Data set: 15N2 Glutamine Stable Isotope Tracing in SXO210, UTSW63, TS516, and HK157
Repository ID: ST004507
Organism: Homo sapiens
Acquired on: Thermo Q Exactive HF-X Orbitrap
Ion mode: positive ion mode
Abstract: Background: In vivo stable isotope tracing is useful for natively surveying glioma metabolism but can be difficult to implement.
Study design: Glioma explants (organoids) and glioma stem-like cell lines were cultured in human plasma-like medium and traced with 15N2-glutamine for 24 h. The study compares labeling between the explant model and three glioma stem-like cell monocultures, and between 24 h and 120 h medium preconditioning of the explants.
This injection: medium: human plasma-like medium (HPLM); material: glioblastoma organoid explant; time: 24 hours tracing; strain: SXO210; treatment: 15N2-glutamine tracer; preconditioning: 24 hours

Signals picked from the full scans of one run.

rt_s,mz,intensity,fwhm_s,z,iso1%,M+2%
670,399.249,3.1e4,17,-,-,-
671,377.228,4.9e4,21,-,-,-
671,215.093,4.5e4,54,-,-,-
671,223.080,3.8e4,15,-,-,-
671,215.102,3.7e4,15,-,-,-
671,155.106,3.1e4,6,-,-,-
673,117.066,6.4e4,9,-,-,-
673,95.059,3.9e4,13,-,-,-
673,199.107,3.8e4,14,-,-,-
674,128.953,4.6e5,170,-,-,-
674,225.245,1.2e5,25,-,-,-
674,146.081,1.2e5,17,-,-,-
674,232.979,9.2e4,32,-,-,-
674,118.084,7.9e4,8,-,-,-
674,372.103,7.0e4,6,-,-,-
674,213.093,6.1e4,44,-,-,-
674,389.229,5.8e4,57,-,-,-
674,157.079,3.4e4,8,-,-,-
674,186.148,3.2e4,22,-,-,-
674,308.184,3.2e4,13,-,-,-
674,225.060,3.1e4,17,-,-,-
675,124.087,4.7e5,12,1,6,-
675,403.177,1.2e5,9,-,-,-
675,224.062,5.2e4,10,-,-,-
675,212.083,4.5e4,24,-,-,-
675,212.120,4.3e4,117,-,-,-
675,208.990,4.2e4,16,-,-,-
675,375.008,4.2e4,9,-,-,-
675,263.203,3.7e4,20,-,-,-
676,122.078,1.7e5,17,-,-,-
676,118.068,4.4e4,13,-,-,-
676,115.094,4.1e4,13,-,-,-
676,294.876,3.4e4,15,-,-,-
677,116.070,4.4e5,34,-,-,-
677,206.066,5.0e4,143,-,-,-
677,212.111,4.2e4,49,-,-,-
677,297.099,3.8e4,6,-,-,-
677,262.981,3.3e4,14,-,-,-
677,103.956,3.3e4,17,-,-,-
677,209.164,3.1e4,14,-,-,-
678,138.055,3.4e4,23,-,-,-
678,202.107,3.3e4,7,-,-,-
679,96.044,1.2e5,20,-,-,-
679,388.126,4.8e4,27,-,-,-
679,126.066,3.8e4,7,-,-,-
679,299.977,3.4e4,14,-,-,-
679,288.945,3.3e4,24,-,-,-
679,155.154,3.1e4,49,-,-,-
681,146.980,8.5e5,40,-,-,-
681,70.065,9.6e4,22,-,-,-
682,181.028,8.3e5,99,-,-,-
682,123.084,8.0e5,204,-,-,-
682,122.107,1.6e5,30,-,-,-
682,212.153,1.3e5,15,-,-,-
682,115.086,7.0e4,35,-,-,-
682,235.079,6.7e4,23,-,-,-
682,122.092,6.2e4,14,-,-,-
682,127.106,4.1e4,17,-,-,-
682,145.097,3.2e4,16,-,-,-
683,133.097,4.0e5,27,-,-,-
683,85.040,4.2e4,9,-,-,-
683,208.934,3.2e4,10,-,-,-
683,97.065,3.2e4,17,-,-,-
684,225.247,1.3e5,25,-,-,-
684,168.068,6.3e4,58,-,-,-
684,153.063,3.3e4,10,-,-,-
685,114.091,6.9e5,33,-,-,-
685,212.038,1.1e5,32,-,-,-
685,158.012,4.7e4,20,-,-,-
685,240.093,4.5e4,20,-,-,-
685,370.120,3.3e4,7,-,-,-
685,357.007,3.2e4,17,-,-,-
686,239.148,7.4e4,31,-,-,-
686,246.996,5.7e4,47,-,-,-
686,123.078,5.6e4,10,-,-,-
686,122.070,5.6e4,16,-,-,-
686,157.097,4.6e4,53,-,-,-
686,184.919,4.5e4,25,-,-,-
686,96.057,3.5e4,12,-,-,-
688,121.065,4.8e4,116,-,-,-
688,212.070,3.7e4,34,-,-,-
688,346.981,3.3e4,49,-,-,-
688,146.925,3.1e4,22,-,-,-
688,449.113,3.1e4,15,-,-,-
689,210.133,9.3e4,46,-,-,-
689,140.118,4.5e4,27,-,-,-
690,125.107,1.1e5,27,-,-,-
690,118.084,1.0e5,20,-,-,-
690,118.111,5.9e4,21,-,-,-
690,182.031,5.8e4,84,-,-,-
690,151.096,5.3e4,84,-,-,-
690,142.086,5.1e4,21,-,-,-
690,150.109,4.9e4,7,-,-,-
690,369.000,4.8e4,7,-,-,-
690,139.987,4.6e4,31,-,-,-
690,236.148,4.5e4,43,-,-,-
690,182.190,4.1e4,57,-,-,-
690,259.128,3.0e4,9,-,-,-
691,223.080,4.6e4,20,-,-,-
691,220.925,4.4e4,18,-,-,-
692,144.927,4.9e5,156,-,-,-
692,86.096,1.8e5,12,-,-,-
692,111.091,1.7e5,8,-,-,-
692,97.076,1.4e5,25,-,-,-
692,129.065,1.3e5,8,-,-,-
692,195.122,9.4e4,10,-,-,-
692,162.112,9.4e4,8,-,-,-
692,403.182,9.0e4,10,-,-,-
692,141.065,6.5e4,37,-,-,-
692,85.076,6.0e4,17,-,-,-
692,167.081,5.5e4,55,-,-,-
692,126.066,3.4e4,23,-,-,-
693,415.323,4.2e4,21,-,-,-
694,459.349,4.6e4,31,-,-,-
694,296.101,4.0e4,23,-,-,-
694,212.111,3.2e4,12,-,-,-
694,281.050,3.0e4,46,-,-,-
696,158.922,5.8e4,9,-,-,-
696,178.035,5.4e4,15,-,-,-
696,179.063,5.3e4,25,-,-,-
696,188.092,5.3e4,18,-,-,-
696,416.859,5.0e4,10,-,-,-
696,382.875,4.9e4,7,-,-,-
696,244.932,4.7e4,7,-,-,-
696,98.071,4.4e4,66,-,-,-
696,196.118,3.3e4,22,-,-,-
696,203.060,3.2e4,16,-,-,-
697,134.081,3.7e4,13,-,-,-
697,584.353,3.6e4,8,-,-,-
697,384.219,3.5e4,35,-,-,-
697,192.014,3.4e4,25,-,-,-
697,139.111,3.4e4,28,-,-,-
697,367.910,3.3e4,14,-,-,-
697,399.249,3.3e4,15,-,-,-
697,263.204,3.0e4,12,-,-,-
698,212.037,1.1e5,18,-,-,-
698,154.005,5.8e4,15,-,-,-
698,251.053,4.8e4,95,-,-,-
698,236.898,4.6e4,67,-,-,-
698,150.116,4.6e4,8,-,-,-
698,278.902,3.1e4,20,-,-,-
699,212.089,1.4e5,13,-,-,-
699,162.899,5.1e4,24,-,-,-
699,388.252,5.0e4,54,-,-,-
699,172.096,3.4e4,31,-,-,-
700,202.180,9.9e4,16,-,-,-
700,398.849,7.1e4,43,-,-,-
700,166.086,7.0e4,14,-,-,-
700,168.068,5.3e4,17,-,-,-
700,252.169,4.6e4,8,-,-,-
700,328.211,3.5e4,12,-,-,-
700,294.205,3.1e4,14,-,-,-
701,212.099,2.4e5,8,-,-,-
701,87.092,9.1e4,22,-,-,-
701,224.127,5.9e4,14,-,-,-
701,304.898,5.5e4,36,-,-,-
701,242.945,4.6e4,17,-,-,-
701,209.012,4.4e4,35,-,-,-
701,160.060,3.5e4,9,-,-,-
701,335.944,3.1e4,13,-,-,-
703,313.174,9.3e4,32,-,-,-
703,115.094,5.4e4,74,-,-,-
704,225.245,1.3e5,43,-,-,-
704,212.104,8.0e4,15,-,-,-
704,222.083,5.5e4,21,-,-,-
704,157.080,5.0e4,24,-,-,-
704,357.065,3.6e4,10,-,-,-
704,208.117,3.3e4,7,-,-,-
704,198.185,3.3e4,24,-,-,-
705,104.107,1.7e5,6,-,-,-
705,212.151,9.6e4,16,-,-,-
705,127.050,9.2e4,44,-,-,-
705,212.087,8.4e4,14,-,-,-
705,252.048,5.5e4,28,-,-,-
705,190.071,4.9e4,16,-,-,-
705,138.066,4.7e4,73,-,-,-
706,212.100,2.3e5,50,-,-,-
706,244.190,1.4e5,9,-,-,-
706,156.990,5.7e4,10,-,-,-
706,213.093,5.3e4,14,-,-,-
706,389.229,4.5e4,47,-,-,-
706,153.091,3.5e4,7,-,-,-
706,152.070,3.3e4,35,-,-,-
706,153.065,3.1e4,8,-,-,-
707,122.106,1.4e5,14,-,-,-
707,95.085,1.1e5,39,-,-,-
707,293.097,1.0e5,17,-,-,-
707,94.065,4.9e4,53,-,-,-
707,95.077,4.2e4,48,-,-,-
707,158.012,3.8e4,14,-,-,-
707,118.079,3.6e4,16,-,-,-
708,212.152,1.0e5,16,-,-,-
708,131.118,5.0e4,60,-,-,-
708,387.149,4.9e4,61,-,-,-
708,150.146,3.7e4,42,-,-,-
708,236.072,3.7e4,7,-,-,-
711,211.169,4.6e4,42,-,-,-
712,185.091,6.3e4,24,-,-,-
712,155.106,3.9e4,12,-,-,-
713,382.875,5.9e4,13,-,-,-
713,220.925,4.7e4,21,-,-,-
713,180.904,4.7e4,40,-,-,-
713,238.128,4.6e4,24,-,-,-
713,210.112,3.3e4,9,-,-,-
714,416.859,4.6e4,29,-,-,-
714,192.014,4.5e4,8,-,-,-
714,149.071,3.9e4,16,-,-,-
714,209.153,3.2e4,13,-,-,-
715,122.073,5.3e4,9,-,-,-
715,212.077,4.8e4,16,-,-,-
715,252.169,3.9e4,13,-,-,-
715,72.081,3.5e4,6,-,-,-
715,227.182,3.4e4,9,-,-,-
715,169.097,3.1e4,18,-,-,-
716,154.005,6.0e4,14,-,-,-
716,80.948,4.6e4,69,-,-,-
716,102.034,3.5e4,13,-,-,-
716,207.158,3.2e4,14,-,-,-
716,118.092,3.1e4,18,-,-,-
718,212.088,1.3e5,14,-,-,-
718,231.022,1.2e5,17,-,-,-
718,140.002,7.6e4,9,-,-,-
718,397.293,5.1e4,67,-,-,-
718,144.101,5.0e4,29,-,-,-
718,452.320,4.9e4,40,-,-,-
718,143.039,4.7e4,18,-,-,-
718,215.102,3.3e4,17,-,-,-
719,97.039,1.7e5,85,-,-,-
719,142.948,6.0e4,7,-,-,-
719,93.070,4.1e4,15,-,-,-
719,281.050,3.2e4,15,-,-,-
720,165.065,4.3e4,17,-,-,-
720,214.983,4.1e4,21,-,-,-
720,85.076,3.4e4,9,-,-,-
721,122.083,1.7e5,17,-,-,-
721,391.910,3.8e4,14,-,-,-
721,145.985,3.3e4,9,-,-,-
722,102.055,1.3e5,15,-,-,-
722,101.071,1.1e5,12,-,-,-
722,257.148,8.2e4,43,-,-,-
722,159.076,5.7e4,57,-,-,-
722,150.115,4.1e4,10,-,-,-
722,300.468,3.8e4,43,-,-,-
722,547.401,3.7e4,22,-,-,-
722,107.085,3.4e4,22,-,-,-
722,318.299,3.1e4,17,-,-,-
723,403.181,8.2e4,8,-,-,-
723,212.113,4.5e4,21,-,-,-
724,212.153,8.3e4,5,-,-,-
724,105.074,5.9e4,39,-,-,-
724,76.076,5.4e4,12,-,-,-
724,208.117,4.7e4,57,-,-,-
724,230.174,4.6e4,9,-,-,-
726,370.294,1.1e5,144,-,-,-
726,212.037,1.1e5,16,-,-,-
726,195.122,6.7e4,12,-,-,-
726,178.986,6.6e4,13,-,-,-
726,86.071,5.8e4,24,-,-,-
726,283.174,4.9e4,51,-,-,-
726,212.077,4.7e4,45,-,-,-
726,415.323,4.6e4,8,-,-,-
726,192.014,4.4e4,7,-,-,-
726,91.094,4.3e4,20,-,-,-
726,186.148,3.4e4,23,-,-,-
726,212.080,3.2e4,15,-,-,-
726,212.111,3.1e4,14,-,-,-
727,132.076,1.0e5,6,-,-,-
727,141.065,5.5e4,31,-,-,-
727,167.081,4.6e4,31,-,-,-
727,377.228,3.2e4,33,-,-,-
729,212.088,1.2e5,15,-,-,-
730,73.028,4.1e4,38,-,-,-
731,162.906,5.0e4,33,-,-,-
731,139.111,4.1e4,38,-,-,-
733,186.034,8.0e5,44,-,-,-
733,217.081,4.6e4,79,-,-,-
733,178.035,4.2e4,12,-,-,-
733,334.960,3.0e4,14,-,-,-
734,221.016,4.2e4,31,-,-,-
734,346.981,4.1e4,10,-,-,-
734,263.086,3.2e4,13,-,-,-
735,100.075,1.2e5,42,-,-,-
735,158.117,5.8e4,24,-,-,-
735,156.101,3.9e4,21,-,-,-
735,160.060,3.3e4,9,-,-,-
735,518.314,3.3e4,13,-,-,-
735,264.926,3.2e4,16,-,-,-
735,227.127,3.0e4,12,-,-,-
736,310.200,1.2e5,126,-,-,-
736,372.103,5.5e4,7,-,-,-
736,212.070,4.3e4,66,-,-,-
736,134.081,3.9e4,21,-,-,-
736,153.064,3.0e4,12,-,-,-
737,210.997,2.3e5,62,-,-,-
737,212.164,4.9e4,9,-,-,-
737,126.066,4.8e4,9,-,-,-
737,259.128,4.0e4,22,-,-,-
737,340.949,3.2e4,8,-,-,-
737,186.112,3.0e4,6,-,-,-
738,147.112,4.2e5,23,1,8,-
738,246.180,8.7e4,17,-,-,-
738,240.093,5.6e4,30,-,-,-
738,172.096,4.1e4,12,-,-,-
738,244.932,4.0e4,40,-,-,-
738,178.880,3.1e4,13,-,-,-
739,355.010,4.9e4,32,-,-,-
739,296.101,4.6e4,29,-,-,-
739,370.121,4.4e4,50,-,-,-
739,184.889,4.2e4,9,-,-,-
739,196.118,3.8e4,10,-,-,-
739,87.092,3.3e4,8,-,-,-
739,155.106,3.3e4,9,-,-,-
741,212.098,3.2e5,13,-,-,-
741,130.086,2.3e5,29,-,-,-
741,212.037,9.7e4,14,-,-,-
741,122.073,5.1e4,16,-,-,-
741,200.862,4.9e4,16,-,-,-
741,347.334,4.8e4,46,-,-,-
741,294.205,4.5e4,10,-,-,-
741,297.158,4.3e4,12,-,-,-
741,165.113,3.2e4,22,-,-,-
742,122.084,1.6e5,16,-,-,-
742,142.097,8.4e4,38,-,-,-
742,118.063,5.8e4,54,-,-,-
742,251.053,3.9e4,25,-,-,-
742,210.185,3.8e4,36,-,-,-
743,100.039,5.1e4,37,-,-,-
743,139.988,4.1e4,14,-,-,-
744,84.081,2.3e5,27,-,-,-
744,212.089,1.3e5,10,-,-,-
744,122.107,1.1e5,8,-,-,-
744,283.174,3.7e4,10,-,-,-
744,206.066,3.1e4,25,-,-,-
745,194.084,8.1e4,17,-,-,-
745,213.093,7.3e4,9,-,-,-
745,249.123,4.5e4,43,-,-,-
745,384.220,4.2e4,38,-,-,-
745,149.071,3.4e4,6,-,-,-
745,441.296,3.3e4,17,-,-,-
746,405.197,1.5e5,33,-,-,-
746,81.070,1.1e5,16,-,-,-
746,421.171,9.7e4,30,-,-,-
746,104.992,7.5e4,13,-,-,-
746,122.088,5.8e4,23,-,-,-
746,160.096,5.4e4,18,-,-,-
746,178.035,4.8e4,14,-,-,-
746,122.072,4.7e4,36,-,-,-
746,212.114,4.5e4,14,-,-,-
746,212.112,3.5e4,24,-,-,-
746,206.128,3.4e4,20,-,-,-
746,225.195,3.2e4,9,-,-,-
748,132.076,7.9e4,10,-,-,-
748,119.126,6.5e4,13,-,-,-
748,215.094,5.4e4,24,-,-,-
748,236.148,5.3e4,25,-,-,-
748,123.078,5.2e4,40,-,-,-
748,263.204,3.6e4,45,-,-,-
748,209.153,3.4e4,30,-,-,-
749,314.146,6.2e4,21,-,-,-
749,213.093,6.0e4,5,-,-,-
749,176.091,4.4e4,16,-,-,-
749,432.279,3.5e4,15,-,-,-
750,114.091,7.7e5,156,-,-,-
750,236.072,4.2e4,20,-,-,-
750,190.107,4.0e4,13,-,-,-
750,95.078,3.4e4,21,-,-,-
750,300.200,3.3e4,10,-,-,-
750,162.899,3.2e4,10,-,-,-
751,122.106,1.3e5,13,-,-,-
751,212.152,1.0e5,8,-,-,-
751,382.043,8.8e4,50,-,-,-
751,148.096,7.7e4,9,-,-,-
751,139.123,3.6e4,10,-,-,-
751,111.044,3.5e4,9,-,-,-
751,121.101,3.5e4,29,-,-,-
752,367.910,5.6e4,23,-,-,-
752,308.090,5.5e4,14,-,-,-
753,212.099,2.5e5,7,-,-,-
753,172.133,1.5e5,13,-,-,-
753,115.086,5.7e4,13,-,-,-
753,224.062,5.3e4,95,-,-,-
754,209.012,4.8e4,33,-,-,-
754,459.349,4.3e4,14,-,-,-
754,378.899,4.2e4,55,-,-,-
756,128.081,1.0e5,25,-,-,-
756,403.181,9.3e4,12,-,-,-
756,144.065,7.5e4,40,-,-,-
756,200.128,7.4e4,8,-,-,-
756,170.096,6.8e4,28,-,-,-
756,129.102,6.8e4,18,-,-,-
756,94.065,6.7e4,18,-,-,-
756,420.317,6.3e4,23,-,-,-
756,266.151,5.3e4,13,-,-,-
756,281.050,4.2e4,54,-,-,-
756,142.086,3.3e4,8,-,-,-
756,211.037,3.3e4,9,-,-,-
756,634.450,3.2e4,29,-,-,-
756,85.051,3.1e4,7,-,-,-
757,134.071,5.6e4,32,-,-,-
757,398.849,5.1e4,31,-,-,-
